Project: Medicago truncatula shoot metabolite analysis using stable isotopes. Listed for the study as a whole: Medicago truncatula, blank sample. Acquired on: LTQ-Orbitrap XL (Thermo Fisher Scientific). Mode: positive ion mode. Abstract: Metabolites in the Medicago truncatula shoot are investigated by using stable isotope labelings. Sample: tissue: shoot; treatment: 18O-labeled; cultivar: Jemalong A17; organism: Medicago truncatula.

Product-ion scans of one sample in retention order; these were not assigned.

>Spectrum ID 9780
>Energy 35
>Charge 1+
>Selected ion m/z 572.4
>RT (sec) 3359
197.3 11.4
209.2 11.3
211.2 7.5
221.2 9.7
285.3 8.1
325.3 14.7
339.2 10.0
340.4 81.5
417.4 9.8
431.4 12.7
432.2 9.2
479.7 20.0
480.5 100.0
554.5 9.7
//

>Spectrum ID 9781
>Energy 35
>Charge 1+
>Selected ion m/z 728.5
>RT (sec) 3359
498.8 7.8
554.5 6.7
567.2 6.7
599.4 66.2
665.7 8.3
667.4 8.3
668.7 7.4
669.6 12.2
682.7 6.9
684.0 7.7
692.9 7.4
709.6 31.8
710.8 100.0
711.6 36.8
//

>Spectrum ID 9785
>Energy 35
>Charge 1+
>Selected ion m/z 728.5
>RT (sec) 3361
385.2 11.2
599.6 93.8
625.6 9.8
643.5 8.6
648.7 8.3
668.8 8.3
669.8 17.1
679.9 8.6
681.5 8.8
683.6 8.8
692.6 10.6
709.5 53.0
710.7 81.9
711.3 100.0
//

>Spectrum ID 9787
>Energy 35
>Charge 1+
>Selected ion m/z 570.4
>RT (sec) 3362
197.2 6.9
199.1 6.4
209.1 11.6
221.2 7.0
223.2 6.8
251.3 6.3
338.3 25.5
340.3 52.8
432.3 12.4
477.6 8.6
478.3 100.0
550.6 11.6
552.5 14.3
553.2 10.8
//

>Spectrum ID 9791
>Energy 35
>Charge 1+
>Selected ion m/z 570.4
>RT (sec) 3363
175.2 4.8
197.2 5.2
209.3 5.5
225.2 6.4
237.3 4.9
325.4 5.1
338.3 25.7
340.3 44.4
430.5 7.0
432.3 6.9
478.3 100.0
550.5 11.2
552.4 13.4
553.2 4.5
//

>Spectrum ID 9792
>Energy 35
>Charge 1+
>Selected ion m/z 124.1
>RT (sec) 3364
83.0 100.0
107.0 28.4
124.1 15.3
//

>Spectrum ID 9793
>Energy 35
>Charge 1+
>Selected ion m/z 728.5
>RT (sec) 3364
449.6 5.3
459.4 4.4
587.6 4.3
599.5 42.1
652.4 4.5
665.5 5.3
669.8 8.4
670.9 6.9
709.7 22.2
711.0 100.0
//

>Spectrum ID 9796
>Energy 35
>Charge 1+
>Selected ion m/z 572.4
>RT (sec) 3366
197.1 13.5
209.2 12.2
338.3 13.3
339.7 29.4
340.4 57.8
341.3 21.8
431.5 17.9
432.5 20.2
478.3 52.1
479.5 55.8
480.4 100.0
481.5 21.5
551.6 12.1
552.4 13.9
//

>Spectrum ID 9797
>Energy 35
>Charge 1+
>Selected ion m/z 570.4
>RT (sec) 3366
173.3 6.1
185.2 5.9
197.3 9.3
209.2 9.0
211.3 5.9
223.4 4.9
235.3 6.1
338.2 27.7
339.4 8.0
340.3 30.2
432.4 5.4
478.3 100.0
550.5 12.9
552.8 20.1
//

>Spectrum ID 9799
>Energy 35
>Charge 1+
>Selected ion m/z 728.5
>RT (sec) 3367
429.5 9.4
455.4 11.4
473.3 7.2
481.3 7.0
496.1 8.7
599.5 79.8
642.8 9.6
646.5 7.0
668.6 7.5
669.7 9.1
696.8 7.5
709.5 28.5
710.5 49.6
711.2 100.0
//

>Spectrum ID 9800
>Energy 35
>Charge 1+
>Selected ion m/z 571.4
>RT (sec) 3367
197.2 17.3
209.3 14.8
338.4 14.5
339.3 21.8
340.3 20.0
341.3 36.5
351.5 12.2
429.3 15.1
431.4 13.0
478.4 37.2
479.5 100.0
497.4 16.2
551.4 43.2
553.6 20.9
//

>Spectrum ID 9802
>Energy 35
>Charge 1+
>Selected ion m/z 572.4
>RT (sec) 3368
197.2 11.2
209.3 11.8
338.4 9.6
339.4 9.1
340.3 79.8
341.4 11.7
431.4 9.5
432.3 20.0
478.3 56.5
479.5 35.5
480.3 100.0
481.5 17.0
551.0 11.3
552.5 16.1
//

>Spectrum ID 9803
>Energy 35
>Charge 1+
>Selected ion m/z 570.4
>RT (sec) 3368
187.3 7.0
197.2 11.0
209.2 8.7
225.2 7.7
237.3 8.2
263.1 7.7
320.4 8.4
338.4 29.8
340.3 45.4
432.5 8.3
477.9 18.3
478.5 100.0
550.6 16.1
552.7 10.4
//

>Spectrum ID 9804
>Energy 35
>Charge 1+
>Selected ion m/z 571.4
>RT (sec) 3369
235.2 9.9
251.2 10.8
338.3 13.5
339.4 20.8
340.5 28.4
341.3 27.8
411.6 13.2
429.5 11.3
431.4 17.3
478.3 39.4
479.3 100.0
551.5 33.2
553.5 19.8
554.3 9.6
//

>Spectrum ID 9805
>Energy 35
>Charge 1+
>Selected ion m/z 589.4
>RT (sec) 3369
281.6 71.1
307.5 85.5
308.4 22.6
449.4 25.1
459.3 22.7
485.5 22.0
497.4 34.3
501.1 30.5
529.4 100.0
531.5 30.6
568.5 21.8
569.5 87.5
570.6 42.0
571.6 85.4
//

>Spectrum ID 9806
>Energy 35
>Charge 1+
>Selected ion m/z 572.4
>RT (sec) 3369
197.3 7.8
209.2 8.6
255.3 5.7
325.2 6.1
326.4 6.2
339.7 8.4
340.4 31.8
341.2 47.7
432.5 8.9
433.4 8.5
480.3 32.9
481.4 100.0
553.3 12.4
555.6 6.9
//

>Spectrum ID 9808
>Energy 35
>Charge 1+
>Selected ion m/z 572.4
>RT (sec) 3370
197.3 10.7
209.3 9.4
338.4 8.2
339.6 16.6
340.3 59.8
341.3 20.0
431.5 11.3
432.5 14.0
478.3 53.5
479.3 31.9
480.3 100.0
481.5 14.1
551.6 14.0
552.4 12.2
//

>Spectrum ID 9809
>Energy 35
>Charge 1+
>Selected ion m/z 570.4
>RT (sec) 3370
173.2 4.8
197.3 9.8
209.2 6.5
211.2 4.5
265.4 4.8
338.2 28.1
340.3 33.4
430.4 4.5
431.4 5.9
432.4 8.9
478.3 100.0
550.6 5.5
551.8 5.4
552.4 9.8
//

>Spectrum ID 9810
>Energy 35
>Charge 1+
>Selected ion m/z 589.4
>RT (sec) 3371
209.1 20.6
253.3 18.5
281.3 56.4
307.4 53.6
459.2 18.3
501.6 19.6
515.4 19.9
529.4 64.1
530.4 21.7
551.6 18.2
569.1 100.0
569.8 49.5
570.6 20.6
571.6 51.7
//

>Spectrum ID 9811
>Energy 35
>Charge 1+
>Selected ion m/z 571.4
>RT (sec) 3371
197.1 14.1
209.2 15.8
211.2 10.9
277.4 11.8
338.4 24.2
339.3 22.9
340.3 33.2
341.2 32.8
411.2 13.3
429.5 15.1
478.3 52.0
479.3 100.0
551.5 48.9
553.5 21.2
//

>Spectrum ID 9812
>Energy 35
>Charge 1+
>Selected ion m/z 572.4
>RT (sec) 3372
197.3 8.1
198.2 6.4
277.3 9.3
325.3 9.2
339.7 17.5
340.4 44.3
341.3 44.2
431.8 8.8
432.5 7.9
433.3 13.1
480.5 54.8
481.4 100.0
553.4 12.7
555.5 9.5
//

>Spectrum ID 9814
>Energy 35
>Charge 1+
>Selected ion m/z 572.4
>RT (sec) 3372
277.3 9.0
291.1 8.4
325.3 8.6
340.2 95.9
341.4 16.3
411.4 8.2
431.5 12.9
432.4 14.7
478.3 59.0
479.3 33.2
480.4 100.0
481.5 13.2
551.5 15.7
552.4 13.6
//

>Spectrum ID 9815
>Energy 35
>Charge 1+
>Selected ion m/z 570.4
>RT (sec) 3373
195.2 7.3
197.2 11.9
209.2 7.3
223.3 7.1
237.2 10.6
338.2 38.4
339.3 8.1
340.3 41.2
430.4 7.8
432.5 10.8
477.7 23.6
478.4 100.0
550.5 13.6
552.7 18.2
//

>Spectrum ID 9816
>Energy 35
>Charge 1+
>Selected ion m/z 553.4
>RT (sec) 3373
175.1 17.4
211.3 17.1
237.2 15.0
261.3 14.6
337.4 14.2
345.3 17.9
411.4 16.6
431.4 45.1
439.4 14.4
479.3 14.0
493.5 20.3
497.5 31.7
533.5 100.0
535.1 28.7
//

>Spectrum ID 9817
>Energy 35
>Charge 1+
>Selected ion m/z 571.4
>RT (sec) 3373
197.2 12.6
277.1 10.5
338.5 21.5
339.6 22.5
340.4 26.8
341.4 32.1
411.4 15.0
431.4 16.3
441.2 10.3
478.3 38.7
479.4 100.0
550.6 13.2
551.6 44.8
553.5 15.5
//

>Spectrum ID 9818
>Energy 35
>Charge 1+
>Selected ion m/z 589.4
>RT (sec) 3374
277.3 24.9
281.4 73.1
282.5 18.6
289.3 16.2
307.4 58.7
308.4 17.3
309.4 17.1
459.3 23.6
529.4 67.4
530.5 24.6
568.5 28.9
569.5 100.0
570.8 39.8
571.5 39.3
//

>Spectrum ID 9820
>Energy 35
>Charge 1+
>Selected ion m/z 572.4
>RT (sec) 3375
185.3 7.8
197.2 10.0
209.2 10.4
339.5 14.0
340.3 68.8
341.3 17.2
431.5 11.8
432.5 14.8
478.3 53.8
479.5 36.4
480.3 100.0
481.3 10.0
551.4 15.9
552.5 14.2
//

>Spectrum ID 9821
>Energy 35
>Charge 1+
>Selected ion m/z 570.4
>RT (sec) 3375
197.3 4.8
209.3 4.7
211.2 4.6
237.2 5.1
261.2 5.6
277.3 4.8
338.3 31.6
339.7 11.5
340.3 29.6
430.5 4.7
432.4 7.8
478.3 100.0
550.6 10.3
552.5 12.9
//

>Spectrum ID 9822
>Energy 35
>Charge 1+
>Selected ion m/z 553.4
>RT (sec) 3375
209.2 18.9
223.2 16.8
277.2 15.9
287.3 21.9
345.5 20.0
351.4 16.2
359.4 20.5
385.4 18.8
411.5 27.7
413.4 19.0
431.1 31.3
453.6 15.1
497.5 26.1
533.6 100.0
//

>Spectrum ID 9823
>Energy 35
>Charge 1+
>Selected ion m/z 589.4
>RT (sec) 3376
253.3 23.4
281.5 55.0
282.4 37.4
307.5 43.8
431.7 26.9
459.4 23.0
515.2 23.0
529.4 48.7
530.6 27.5
531.6 30.6
568.7 44.5
569.5 100.0
570.7 23.6
571.6 77.3
//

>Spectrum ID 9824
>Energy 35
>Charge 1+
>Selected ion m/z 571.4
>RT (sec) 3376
197.3 11.8
209.3 10.9
338.2 14.2
339.3 21.5
340.4 32.7
341.3 36.2
343.4 14.1
411.3 20.7
429.3 16.0
431.5 18.3
433.4 12.7
478.5 43.7
479.4 100.0
551.5 72.6
//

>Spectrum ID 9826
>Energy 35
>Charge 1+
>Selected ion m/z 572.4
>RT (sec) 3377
197.2 11.8
209.3 10.8
338.3 10.5
339.3 11.3
340.3 96.5
341.4 16.8
431.6 13.0
432.4 15.3
478.3 59.1
479.4 42.7
480.4 100.0
481.3 13.0
551.5 22.0
552.6 11.0
//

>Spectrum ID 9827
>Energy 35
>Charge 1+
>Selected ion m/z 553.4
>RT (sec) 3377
175.3 15.7
197.2 17.1
209.2 19.5
267.3 16.3
291.4 18.1
333.4 16.9
345.3 17.0
397.4 14.1
411.5 30.1
413.4 18.9
431.4 40.2
497.6 30.7
533.4 100.0
535.5 14.7
//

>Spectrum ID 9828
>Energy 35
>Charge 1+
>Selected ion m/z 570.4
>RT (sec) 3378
187.2 5.5
197.2 9.2
209.1 6.0
211.3 4.7
261.3 4.6
305.1 4.9
338.3 25.5
340.2 47.7
430.4 5.4
431.5 6.7
432.5 8.5
478.3 100.0
550.5 9.0
552.5 8.3
//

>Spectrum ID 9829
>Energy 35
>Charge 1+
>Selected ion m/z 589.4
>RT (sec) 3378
223.1 20.5
253.3 15.1
277.3 20.2
281.5 37.9
307.4 46.0
459.0 19.5
497.4 26.8
529.4 38.9
531.4 15.7
549.6 15.1
568.6 28.9
569.4 100.0
570.5 24.9
571.6 45.2
//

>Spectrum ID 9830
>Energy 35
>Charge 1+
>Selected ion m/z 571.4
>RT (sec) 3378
209.2 10.5
223.2 10.9
338.3 16.3
339.4 21.0
340.5 21.5
341.3 25.5
363.3 12.5
411.5 9.6
429.4 16.5
431.3 20.3
478.4 43.0
479.4 100.0
551.5 68.2
553.6 11.5
//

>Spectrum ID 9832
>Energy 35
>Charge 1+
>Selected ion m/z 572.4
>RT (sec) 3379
197.2 13.2
221.0 9.7
277.2 9.0
339.5 13.6
340.3 76.9
341.4 19.0
431.4 12.1
432.3 13.6
478.3 53.2
479.5 44.6
480.4 100.0
481.5 10.3
551.5 21.1
552.4 13.7
//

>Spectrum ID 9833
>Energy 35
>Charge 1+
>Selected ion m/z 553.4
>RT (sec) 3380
195.1 16.7
209.2 16.1
265.3 17.1
267.3 13.1
345.3 22.1
359.4 18.5
397.4 14.5
398.5 15.6
411.3 15.9
413.4 14.7
431.5 32.3
493.3 19.7
497.6 30.6
533.6 100.0
//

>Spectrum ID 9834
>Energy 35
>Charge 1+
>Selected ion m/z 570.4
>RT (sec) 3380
185.3 10.9
187.2 8.6
197.3 11.7
209.2 8.4
211.3 8.4
265.3 7.8
338.3 29.2
339.7 10.2
340.3 38.7
432.4 13.0
477.9 36.3
478.5 100.0
550.5 18.2
552.6 13.1
//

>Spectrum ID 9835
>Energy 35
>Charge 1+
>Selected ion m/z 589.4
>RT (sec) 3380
253.3 16.7
281.4 50.3
282.6 22.8
307.5 50.2
365.3 28.5
459.2 15.3
529.3 45.5
531.5 26.8
549.6 15.3
551.6 35.3
568.6 22.0
569.4 100.0
570.6 33.7
571.5 82.0
//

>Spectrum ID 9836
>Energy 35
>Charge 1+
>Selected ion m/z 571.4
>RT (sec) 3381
197.3 15.5
209.3 12.7
338.3 22.3
339.4 27.5
340.3 34.0
341.4 28.3
363.2 12.4
411.4 16.6
432.4 12.0
478.3 71.3
479.3 100.0
550.7 13.6
551.5 55.2
553.4 17.4
//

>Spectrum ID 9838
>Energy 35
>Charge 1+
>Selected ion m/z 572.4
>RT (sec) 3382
185.2 9.6
197.2 10.4
209.3 15.1
338.2 12.0
339.6 16.1
340.4 64.5
341.3 12.4
431.4 12.8
432.4 13.9
478.3 68.7
479.4 40.1
480.3 100.0
551.4 17.9
552.5 16.0
//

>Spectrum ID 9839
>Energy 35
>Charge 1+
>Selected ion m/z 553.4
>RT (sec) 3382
175.2 12.5
183.2 13.9
223.3 14.6
247.1 13.1
267.1 12.2
289.3 13.7
345.4 15.3
359.5 17.6
397.4 15.4
411.5 22.4
431.5 22.5
493.6 17.1
497.4 20.1
533.4 100.0
//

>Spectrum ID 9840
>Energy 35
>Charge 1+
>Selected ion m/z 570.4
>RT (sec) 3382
185.1 6.1
187.3 6.3
197.2 11.7
209.3 6.4
223.3 7.2
263.3 6.1
338.2 27.8
339.7 10.1
340.3 39.6
430.5 7.8
432.3 9.7
478.3 100.0
550.5 10.7
552.4 16.5
//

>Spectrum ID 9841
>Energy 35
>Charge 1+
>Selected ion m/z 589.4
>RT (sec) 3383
223.2 15.1
281.6 33.2
307.5 41.1
308.4 17.5
317.2 17.0
459.3 15.3
515.3 21.0
529.4 38.6
530.6 17.1
531.5 18.5
551.6 18.4
569.5 100.0
570.6 21.6
571.6 46.6
//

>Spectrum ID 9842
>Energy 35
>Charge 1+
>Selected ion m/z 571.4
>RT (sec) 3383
195.2 13.1
197.3 12.7
338.3 18.6
339.3 23.4
340.3 37.2
341.4 32.7
411.4 15.3
429.5 23.7
431.5 20.9
459.5 16.0
478.3 47.1
479.3 100.0
551.6 64.7
553.5 17.5
//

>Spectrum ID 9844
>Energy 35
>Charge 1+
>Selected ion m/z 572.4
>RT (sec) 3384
197.1 14.4
209.2 10.3
211.2 10.7
338.5 10.8
340.2 79.3
341.2 20.5
431.5 13.4
432.4 14.2
478.3 59.0
479.4 41.4
480.4 100.0
481.4 16.0
551.4 12.4
552.5 14.5
//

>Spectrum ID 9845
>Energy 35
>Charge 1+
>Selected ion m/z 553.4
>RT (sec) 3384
209.3 12.2
237.2 12.7
279.3 13.1
285.2 13.2
289.2 16.4
345.3 20.4
351.4 17.6
397.4 17.9
411.5 19.1
431.5 34.0
493.3 12.6
497.5 20.1
533.4 100.0
535.7 13.7
//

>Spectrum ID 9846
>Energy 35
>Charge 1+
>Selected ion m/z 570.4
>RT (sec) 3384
171.0 6.1
197.1 11.9
199.2 5.6
209.2 6.9
223.2 6.3
239.3 5.8
338.4 26.4
339.7 9.9
340.4 36.9
430.5 7.7
432.4 7.4
478.3 100.0
550.6 13.7
552.5 12.8
//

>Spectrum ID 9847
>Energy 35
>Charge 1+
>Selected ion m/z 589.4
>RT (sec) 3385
183.2 14.7
281.3 55.9
307.4 37.1
308.4 17.1
381.5 14.9
449.5 16.0
529.4 53.0
531.4 20.6
549.6 18.6
551.5 24.0
568.4 22.6
569.3 100.0
570.2 15.3
571.4 81.3
//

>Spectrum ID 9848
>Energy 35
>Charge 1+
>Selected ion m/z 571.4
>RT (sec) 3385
209.2 12.5
211.3 10.9
338.3 12.2
339.3 25.8
340.4 34.4
341.4 25.1
411.3 14.9
429.3 14.9
431.3 13.5
478.2 49.8
479.4 100.0
550.7 12.6
551.5 57.6
553.5 18.8
//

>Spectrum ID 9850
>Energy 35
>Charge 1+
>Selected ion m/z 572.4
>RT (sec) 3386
197.2 13.0
209.2 12.4
338.3 12.2
339.6 16.0
340.3 75.2
341.3 16.3
431.4 13.4
432.3 17.2
478.3 48.8
479.5 51.5
480.4 100.0
481.4 17.1
551.5 13.6
552.4 17.2
//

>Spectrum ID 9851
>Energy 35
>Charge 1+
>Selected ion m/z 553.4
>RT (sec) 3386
175.1 13.5
253.3 13.3
265.2 13.6
285.4 13.9
337.4 13.7
345.4 19.7
397.3 15.7
411.3 13.2
431.3 22.1
453.5 15.0
493.3 13.8
497.5 27.2
533.4 100.0
535.4 12.4
//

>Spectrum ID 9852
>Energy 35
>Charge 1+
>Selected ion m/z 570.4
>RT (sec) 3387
197.2 7.7
209.2 9.2
223.2 6.3
263.3 6.2
338.4 35.1
339.6 9.7
340.4 41.2
430.5 7.4
431.8 6.1
432.5 7.2
477.7 14.8
478.4 100.0
550.6 12.1
552.5 13.5
//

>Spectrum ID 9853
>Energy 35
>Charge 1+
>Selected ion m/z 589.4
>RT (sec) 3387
211.2 18.4
259.3 25.9
277.2 21.2
281.3 81.8
307.4 76.9
308.4 28.4
497.3 23.6
529.4 84.8
530.4 29.5
551.5 34.8
568.7 19.5
569.3 100.0
570.7 44.1
571.6 74.2
//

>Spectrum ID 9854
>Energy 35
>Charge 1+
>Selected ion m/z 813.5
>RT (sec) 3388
519.4 100.0
535.4 79.2
//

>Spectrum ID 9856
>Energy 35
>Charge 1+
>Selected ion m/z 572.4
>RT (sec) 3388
197.3 13.9
209.2 12.7
211.3 9.9
237.2 9.3
340.2 97.4
341.4 16.1
431.4 14.3
432.4 19.6
478.4 53.2
479.5 49.5
480.4 100.0
481.3 13.5
551.5 13.2
552.5 15.3
//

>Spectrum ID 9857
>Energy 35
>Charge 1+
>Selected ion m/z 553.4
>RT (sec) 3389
209.0 23.1
221.2 21.3
223.2 19.9
285.4 27.1
295.2 22.2
317.2 20.5
345.4 25.2
397.4 30.7
411.5 33.4
431.5 37.5
439.5 26.0
497.5 40.6
533.5 100.0
535.4 43.0
//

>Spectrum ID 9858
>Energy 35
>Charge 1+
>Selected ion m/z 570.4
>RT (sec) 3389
197.2 7.6
209.1 10.8
225.2 8.2
277.2 6.3
337.6 6.8
338.3 22.9
339.5 7.1
340.3 39.7
431.5 6.3
432.5 11.7
477.7 18.8
478.4 100.0
550.4 11.4
552.4 12.7
//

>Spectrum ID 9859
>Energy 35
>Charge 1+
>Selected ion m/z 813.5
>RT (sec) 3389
519.4 100.0
535.3 96.1
//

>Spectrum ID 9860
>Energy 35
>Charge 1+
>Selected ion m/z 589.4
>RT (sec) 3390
169.2 19.6
281.4 65.1
307.4 100.0
313.2 19.5
449.5 18.9
459.4 27.0
529.4 72.3
530.4 20.1
531.7 33.5
543.7 24.6
549.5 33.0
569.4 90.2
570.4 35.3
571.5 91.3
//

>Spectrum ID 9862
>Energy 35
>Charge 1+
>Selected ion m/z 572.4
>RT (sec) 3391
197.2 10.2
209.2 10.2
325.4 8.5
339.5 11.7
340.3 74.9
341.3 18.0
431.4 13.2
432.4 18.1
478.3 60.7
479.5 44.6
480.4 100.0
481.4 9.5
551.5 12.8
552.5 11.8
//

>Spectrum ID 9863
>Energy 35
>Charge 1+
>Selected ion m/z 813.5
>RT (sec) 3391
519.4 100.0
535.4 97.8
//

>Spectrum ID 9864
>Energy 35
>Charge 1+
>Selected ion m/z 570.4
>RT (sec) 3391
185.2 7.9
197.2 10.6
211.2 6.2
221.3 5.4
263.2 6.5
338.4 22.1
339.6 8.1
340.4 41.0
430.4 9.6
431.6 5.8
432.4 7.1
478.4 100.0
550.4 12.7
552.4 10.0
//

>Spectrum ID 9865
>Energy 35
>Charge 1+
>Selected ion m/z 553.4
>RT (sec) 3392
195.2 26.0
209.3 26.9
261.2 27.9
293.2 28.0
345.3 39.4
379.3 25.2
411.3 44.0
431.3 38.9
439.4 24.9
453.5 31.4
493.4 33.7
497.6 57.7
533.5 100.0
535.3 38.9
//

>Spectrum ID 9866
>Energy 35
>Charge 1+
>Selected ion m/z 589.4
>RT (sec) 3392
281.4 71.2
307.4 76.5
308.5 22.5
333.3 21.1
399.1 21.3
515.3 23.2
529.4 73.9
530.5 40.7
531.5 46.8
543.5 29.4
551.6 21.3
569.3 100.0
570.5 27.5
571.5 87.7
//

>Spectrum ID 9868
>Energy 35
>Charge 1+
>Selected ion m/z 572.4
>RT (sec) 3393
197.2 8.4
325.3 9.1
338.3 9.3
339.5 11.7
340.3 74.8
341.3 17.2
431.4 11.8
432.4 18.9
478.3 46.8
479.5 36.1
480.3 100.0
481.4 10.2
551.5 12.6
552.3 9.6
//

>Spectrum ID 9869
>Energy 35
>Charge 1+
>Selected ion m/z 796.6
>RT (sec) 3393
293.2 4.6
337.5 4.0
516.9 4.5
519.4 100.0
599.4 9.5
617.4 32.3
655.6 4.3
738.6 12.2
750.6 7.2
761.5 5.0
778.8 11.3
//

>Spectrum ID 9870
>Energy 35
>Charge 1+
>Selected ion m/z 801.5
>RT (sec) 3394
521.5 100.0
//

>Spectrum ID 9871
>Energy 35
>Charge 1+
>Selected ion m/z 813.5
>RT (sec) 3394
519.4 99.6
520.5 5.7
535.3 100.0
//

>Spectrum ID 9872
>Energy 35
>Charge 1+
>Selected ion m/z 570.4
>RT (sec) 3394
173.2 9.6
197.2 7.8
265.1 7.5
325.3 11.1
338.3 30.9
339.7 12.3
340.4 45.7
430.5 9.2
431.5 9.7
432.4 6.8
477.7 9.3
478.4 100.0
550.6 7.9
552.4 17.6
//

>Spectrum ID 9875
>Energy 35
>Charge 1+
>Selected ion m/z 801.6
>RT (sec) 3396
521.4 100.0
//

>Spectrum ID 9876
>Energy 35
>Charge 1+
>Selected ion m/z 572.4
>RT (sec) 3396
197.2 4.8
209.3 4.2
211.2 4.1
221.3 4.4
325.1 4.8
339.8 14.0
340.4 47.3
431.5 5.7
432.4 11.7
460.4 6.1
480.3 100.0
552.4 8.8
//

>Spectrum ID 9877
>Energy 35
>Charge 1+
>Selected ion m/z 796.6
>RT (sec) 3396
519.3 100.0
520.4 14.3
618.5 4.1
739.6 6.2
753.8 5.1
//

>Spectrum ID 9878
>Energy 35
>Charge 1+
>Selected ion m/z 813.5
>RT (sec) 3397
519.4 93.3
520.4 5.6
535.4 100.0
536.4 5.4
//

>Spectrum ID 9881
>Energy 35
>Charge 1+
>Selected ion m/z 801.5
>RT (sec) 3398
521.4 100.0
//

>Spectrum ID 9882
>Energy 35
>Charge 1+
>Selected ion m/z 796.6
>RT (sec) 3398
519.5 100.0
520.4 10.6
751.7 4.1
779.7 4.1
//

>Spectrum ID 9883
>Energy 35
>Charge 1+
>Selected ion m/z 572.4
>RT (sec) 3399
179.1 5.1
187.2 5.1
197.2 8.6
199.3 5.1
221.3 5.4
238.9 5.2
275.4 6.0
339.8 8.2
340.4 67.7
431.5 8.1
432.4 9.5
480.2 100.0
552.6 7.9
554.5 6.1
//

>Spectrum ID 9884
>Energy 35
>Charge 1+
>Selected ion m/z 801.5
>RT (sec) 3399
521.4 100.0
522.4 42.2
//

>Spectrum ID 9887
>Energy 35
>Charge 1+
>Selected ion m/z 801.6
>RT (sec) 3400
521.4 100.0
//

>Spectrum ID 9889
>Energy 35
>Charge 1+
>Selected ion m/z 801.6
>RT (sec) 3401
521.4 100.0
522.4 49.0
//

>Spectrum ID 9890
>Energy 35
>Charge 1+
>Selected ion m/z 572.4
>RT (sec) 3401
185.1 8.8
193.2 5.9
197.2 7.2
211.3 5.9
299.3 5.9
325.3 7.4
339.4 9.2
340.3 78.0
432.4 18.5
460.4 5.5
479.7 8.8
480.5 100.0
552.4 10.0
554.5 5.7
//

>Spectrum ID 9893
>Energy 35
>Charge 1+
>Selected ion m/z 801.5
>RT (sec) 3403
521.4 100.0
//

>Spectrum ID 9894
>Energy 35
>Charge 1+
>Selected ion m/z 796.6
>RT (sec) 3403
519.4 100.0
520.4 5.5
635.5 4.1
754.0 4.5
779.5 6.0
//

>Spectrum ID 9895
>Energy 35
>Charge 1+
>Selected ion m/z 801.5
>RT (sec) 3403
521.5 100.0
522.4 32.9
//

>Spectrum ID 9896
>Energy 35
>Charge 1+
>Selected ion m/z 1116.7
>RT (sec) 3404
613.5 91.1
621.6 59.8
638.9 79.1
749.9 66.7
819.7 90.1
923.6 61.2
927.9 78.4
968.3 67.4
985.9 76.4
1029.8 74.8
1031.4 58.6
1072.0 64.7
1082.3 79.5
1099.0 100.0
//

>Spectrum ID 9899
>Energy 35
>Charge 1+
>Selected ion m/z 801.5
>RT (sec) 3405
521.4 100.0
//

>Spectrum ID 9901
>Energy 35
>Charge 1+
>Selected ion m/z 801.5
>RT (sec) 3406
521.5 100.0
522.4 27.0
//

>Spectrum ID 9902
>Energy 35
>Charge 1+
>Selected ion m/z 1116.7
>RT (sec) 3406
595.5 83.2
645.0 72.8
769.5 60.0
788.4 64.5
809.9 91.2
837.6 57.5
853.5 94.8
929.8 71.3
967.8 60.1
1056.0 62.9
1058.9 66.6
1096.3 81.8
1097.3 57.7
1098.9 100.0
//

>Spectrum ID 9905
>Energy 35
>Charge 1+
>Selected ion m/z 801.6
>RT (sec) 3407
521.4 100.0
//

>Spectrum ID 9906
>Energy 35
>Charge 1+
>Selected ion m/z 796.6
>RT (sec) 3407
519.4 100.0
520.5 7.8
618.4 7.0
739.9 4.9
779.4 10.0
//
